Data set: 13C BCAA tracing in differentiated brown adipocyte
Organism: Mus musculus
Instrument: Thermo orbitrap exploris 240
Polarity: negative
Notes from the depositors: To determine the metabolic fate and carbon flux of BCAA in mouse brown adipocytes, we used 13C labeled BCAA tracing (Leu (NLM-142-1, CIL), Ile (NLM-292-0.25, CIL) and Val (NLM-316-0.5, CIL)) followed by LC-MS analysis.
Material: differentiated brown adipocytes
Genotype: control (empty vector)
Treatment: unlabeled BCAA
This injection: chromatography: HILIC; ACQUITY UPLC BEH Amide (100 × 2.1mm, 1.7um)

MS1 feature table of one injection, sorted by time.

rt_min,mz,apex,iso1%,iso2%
7.84,382.0557,1.4e5,-,-
7.84,676.0643,1.2e5,-,-
7.84,307.9965,1.2e5,-,-
7.84,315.0124,1.2e5,-,-
7.84,238.9055,1.1e5,-,-
7.84,399.0096,1.1e5,-,-
7.84,470.0469,1.0e5,-,-
7.84,120.9808,1.0e5,-,-
7.84,289.9950,9.1e4,-,-
7.84,268.9740,8.9e4,-,-
7.84,499.0415,8.6e4,-,-
7.84,415.9899,8.4e4,-,-
7.86,171.0064,7.0e5,-,-
7.86,154.9751,4.3e5,-,-
7.86,378.9945,3.0e5,-,-
7.86,798.0660,2.4e5,29,-
7.86,232.9524,2.2e5,-,-
7.86,820.0479,1.1e5,-,-
7.86,247.9844,1.1e5,-,-
7.86,394.9781,8.7e4,-,-
7.86,313.9920,8.5e4,-,-
7.87,191.0197,5.3e5,-,-
7.87,314.9654,5.1e5,-,-
7.87,314.0137,2.9e5,-,-
7.87,288.9498,2.2e5,-,-
7.87,455.0472,1.9e5,-,-
7.87,303.0836,1.3e5,-,-
7.87,313.9691,1.3e5,-,-
7.87,396.0163,8.2e4,-,-
7.88,587.0300,4.7e5,17,4
7.88,297.0036,2.3e5,-,-
7.88,189.0405,1.2e5,-,-
7.88,262.9532,8.8e4,-,-
7.88,209.0092,8.2e4,-,-
7.90,236.0235,5.9e5,5,-
7.90,129.0194,3.6e5,-,-
7.90,271.0573,3.1e5,-,-
7.90,467.0350,2.0e5,-,-
7.91,260.0412,2.5e5,-,-
7.91,273.0382,9.5e4,-,-
7.92,175.0248,3.4e5,-,-
7.94,359.0638,5.3e5,10,-
7.94,168.9908,3.2e5,-,-
7.94,441.0672,1.5e5,-,-
7.94,246.9681,1.0e5,-,-
7.95,172.9579,9.5e5,-,-
7.97,154.0622,3.4e5,8,-
7.97,278.0006,2.3e5,-,-
7.97,561.1081,1.3e5,-,-
7.98,78.9590,1.2e5,-,-
7.99,354.0608,9.8e5,12,-
7.99,235.9536,9.6e5,-,-
7.99,376.0428,2.1e5,-,-
7.99,398.0248,1.1e5,-,-
7.99,240.8708,8.7e4,-,-
8.01,313.9311,3.2e5,19,11
8.01,99.0063,2.1e5,-,-
8.01,154.9474,1.7e5,-,-
8.01,196.9943,1.3e5,-,-
8.01,588.0753,1.3e5,-,-
8.01,146.9660,9.9e4,-,-
8.02,172.9579,1.1e6,-,-
8.02,116.9286,2.5e5,-,-
8.02,208.9346,1.7e5,-,-
8.02,246.9812,1.2e5,-,-
8.04,117.0193,6.1e5,13,-
8.04,426.0219,4.6e5,10,-
8.04,259.0225,3.6e5,5,-
8.04,232.9791,1.6e5,-,-
8.04,580.0590,1.4e5,-,-
8.04,232.9247,1.1e5,-,-
8.04,448.0039,1.1e5,-,-
8.04,173.9575,1.0e5,18,-
8.04,275.0886,9.7e4,-,-
8.05,204.0149,1.4e5,-,-
8.05,305.0233,9.4e4,-,-
8.06,161.0091,1.0e6,5,-
8.06,73.0295,3.4e5,-,-
8.06,192.0230,3.0e5,-,-
8.06,677.1129,1.7e5,22,-
8.06,145.0143,1.0e5,-,-
8.06,438.0206,8.0e4,-,-
8.08,166.9751,2.4e5,-,-
8.08,244.9525,1.1e5,-,-
8.09,112.9856,8.4e5,-,-
8.09,78.9590,6.0e5,-,-
8.09,310.9577,5.8e5,-,-
8.09,254.9004,2.9e5,-,-
8.09,176.9570,1.9e5,-,-
8.09,214.9419,1.9e5,-,-
8.10,96.9696,5.1e5,-,-
8.10,261.0729,2.3e5,-,-
8.10,178.9727,1.7e5,-,-
8.10,258.9602,1.5e5,-,-
8.10,288.9968,1.0e5,-,-
8.10,347.0016,9.6e4,-,-
8.10,274.9341,8.8e4,-,-
8.12,173.0091,5.0e5,7,-
8.12,161.0092,4.1e5,-,-
8.12,338.0666,3.4e5,-,-
8.13,196.9761,5.3e5,-,-
8.13,118.0146,3.1e5,-,-
8.13,191.0242,3.0e5,-,-
8.13,247.0572,1.9e5,-,-
8.13,189.9994,1.0e5,-,-
8.15,117.0194,4.6e5,-,-
8.15,158.9935,3.8e5,-,-
8.15,191.0253,3.3e5,-,-
8.15,115.0037,2.3e5,-,-
8.15,179.0381,1.8e5,-,-
8.15,260.9759,1.3e5,-,-
8.15,282.9579,9.4e4,-,-
8.16,189.0042,4.4e5,8,19
8.16,119.0350,4.0e5,-,-
8.16,577.0117,2.0e5,-,-
8.16,317.0281,1.9e5,-,-
8.16,168.9906,8.0e4,-,-
8.17,111.0088,9.5e5,5,-
8.17,402.9946,2.4e5,-,-
8.17,178.9727,2.2e5,-,-
8.17,410.5632,1.6e5,-,-
8.17,441.0329,1.3e5,-,-
8.17,218.9466,8.6e4,-,-
8.20,112.9856,8.9e5,-,-
8.20,96.9696,6.9e5,-,-
8.20,289.1156,2.6e5,-,-
8.21,191.0122,1.6e5,-,-
8.21,304.0182,1.0e5,-,-
8.23,140.0119,4.3e5,-,-
8.23,222.0149,2.6e5,-,-
8.23,610.1132,1.4e5,28,-
8.24,101.0244,4.6e5,5,-
8.24,495.9565,1.3e5,-,-
8.24,111.0200,1.0e5,-,-
8.24,259.9707,9.9e4,-,-
8.24,237.9885,9.8e4,-,-
8.25,259.0225,3.2e5,-,-
8.27,119.0350,4.0e5,-,-
8.27,174.9469,2.4e5,-,-
8.28,294.9935,1.1e6,6,3
8.28,184.9857,4.5e5,-,-
8.28,293.9973,2.7e5,-,-
8.28,254.9005,2.1e5,-,-
8.28,310.9577,2.0e5,-,-
8.28,270.9862,2.0e5,-,-
8.28,394.9782,1.9e5,-,-
8.28,347.0016,1.6e5,-,-
8.28,406.5425,1.1e5,-,-
8.28,376.0296,9.2e4,-,-
8.28,252.9427,8.3e4,-,-
8.30,527.9707,9.8e5,11,-
8.30,314.9761,3.0e5,-,-
8.30,549.9526,2.9e5,-,-
8.30,625.9493,1.5e5,-,-
8.30,179.0381,1.4e5,-,-
8.30,647.9306,8.7e4,-,-
8.30,168.9908,8.6e4,-,-
8.30,583.9661,8.2e4,-,-
8.30,334.9480,7.9e4,-,-
8.30,371.9289,7.8e4,-,-
8.31,273.0018,8.3e4,-,-
8.32,136.9645,5.8e5,-,-
8.32,582.1184,1.0e5,-,-
8.34,234.9415,1.1e6,-,-
8.34,87.0087,3.0e5,-,-
8.34,179.0381,1.6e5,-,-
8.34,400.9555,1.4e5,-,-
8.34,576.0276,9.9e4,-,-
8.34,174.9924,8.2e4,-,-
8.35,101.0244,4.1e5,-,-
8.35,422.0874,2.4e5,-,-
8.35,408.9577,1.8e5,-,-
8.35,594.0384,1.0e5,-,-
8.36,521.9836,3.5e5,14,-
8.36,313.9240,2.5e5,-,-
8.36,134.0472,1.4e5,-,-
8.36,268.9705,9.4e4,-,-
8.38,119.0350,3.9e5,-,-
8.38,256.9705,3.4e5,-,-
8.38,212.9805,1.5e5,-,-
8.38,494.9725,7.8e4,-,-
8.38,353.0025,7.8e4,-,-
8.39,520.9996,7.0e5,7,-
8.39,502.9889,6.1e5,-,-
8.39,503.9730,4.4e5,-,-
8.39,312.9190,3.2e5,-,-
8.39,73.0295,3.0e5,-,-
8.39,504.9433,2.8e5,-,-
8.39,314.9655,2.6e5,-,-
8.39,542.9815,1.4e5,-,-
8.39,174.9374,1.1e5,-,-
8.39,256.9024,1.0e5,-,-
8.39,526.9254,8.1e4,-,-
8.39,313.9691,7.8e4,-,-
8.40,372.9606,6.2e5,-,-
8.40,667.0648,2.4e5,-,-
8.40,373.9445,2.3e5,-,-
8.40,518.9838,2.0e5,10,-
8.40,394.9425,1.3e5,-,-
8.40,333.0288,1.2e5,-,-
